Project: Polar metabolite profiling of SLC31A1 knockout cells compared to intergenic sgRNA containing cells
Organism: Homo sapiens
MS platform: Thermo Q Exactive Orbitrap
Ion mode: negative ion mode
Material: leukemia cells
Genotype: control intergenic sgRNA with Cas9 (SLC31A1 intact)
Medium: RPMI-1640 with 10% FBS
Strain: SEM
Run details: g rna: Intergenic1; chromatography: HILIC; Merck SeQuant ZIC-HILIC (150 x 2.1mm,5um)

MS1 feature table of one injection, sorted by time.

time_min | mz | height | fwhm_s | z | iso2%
3.10 | 178.968 | 2.1e5 | 8 | - | -
3.12 | 194.007 | 3.0e5 | 68 | - | -
3.12 | 192.030 | 2.7e5 | 20 | - | -
3.12 | 415.006 | 2.7e5 | 17 | - | -
3.12 | 150.998 | 2.6e5 | 17 | - | -
3.12 | 210.077 | 2.4e5 | 10 | - | -
3.14 | 189.041 | 7.8e5 | 13 | - | -
3.14 | 353.049 | 5.2e5 | 15 | - | -
3.14 | 82.030 | 4.9e5 | 12 | - | -
3.14 | 254.067 | 3.1e5 | 12 | - | -
3.14 | 165.988 | 2.3e5 | 20 | - | -
3.14 | 275.013 | 1.9e5 | 28 | - | -
3.14 | 214.036 | 1.9e5 | 10 | - | -
3.14 | 307.067 | 1.8e5 | 5 | - | -
3.16 | 178.984 | 1.5e6 | 51 | - | -
3.16 | 179.055 | 6.9e5 | 6 | - | -
3.16 | 139.040 | 5.3e5 | 14 | - | -
3.16 | 139.051 | 4.6e5 | 12 | - | -
3.16 | 265.046 | 3.5e5 | 16 | - | -
3.16 | 164.982 | 2.2e5 | 22 | - | -
3.18 | 111.009 | 3.6e5 | 20 | - | -
3.18 | 178.051 | 3.5e5 | 26 | - | -
3.18 | 195.012 | 2.4e5 | 51 | - | -
3.20 | 226.036 | 8.8e5 | 10 | - | -
3.20 | 127.040 | 2.9e5 | 17 | - | -
3.20 | 138.002 | 2.8e5 | 6 | - | -
3.20 | 285.025 | 2.7e5 | 14 | - | -
3.20 | 126.020 | 2.3e5 | 29 | - | -
3.20 | 96.977 | 2.1e5 | 22 | - | -
3.20 | 350.045 | 1.9e5 | 20 | - | -
3.20 | 183.013 | 1.8e5 | 18 | - | -
3.22 | 198.041 | 1.2e6 | 14 | - | -
3.22 | 178.929 | 7.0e5 | 48 | - | -
3.22 | 313.056 | 4.6e5 | 32 | - | -
3.22 | 123.020 | 4.0e5 | 12 | - | -
3.22 | 78.011 | 2.7e5 | 84 | - | -
3.22 | 222.895 | 2.3e5 | 54 | - | -
3.22 | 423.999 | 1.9e5 | 16 | - | -
3.24 | 259.046 | 1.3e6 | 15 | - | -
3.24 | 287.041 | 1.1e6 | 14 | 1 | -
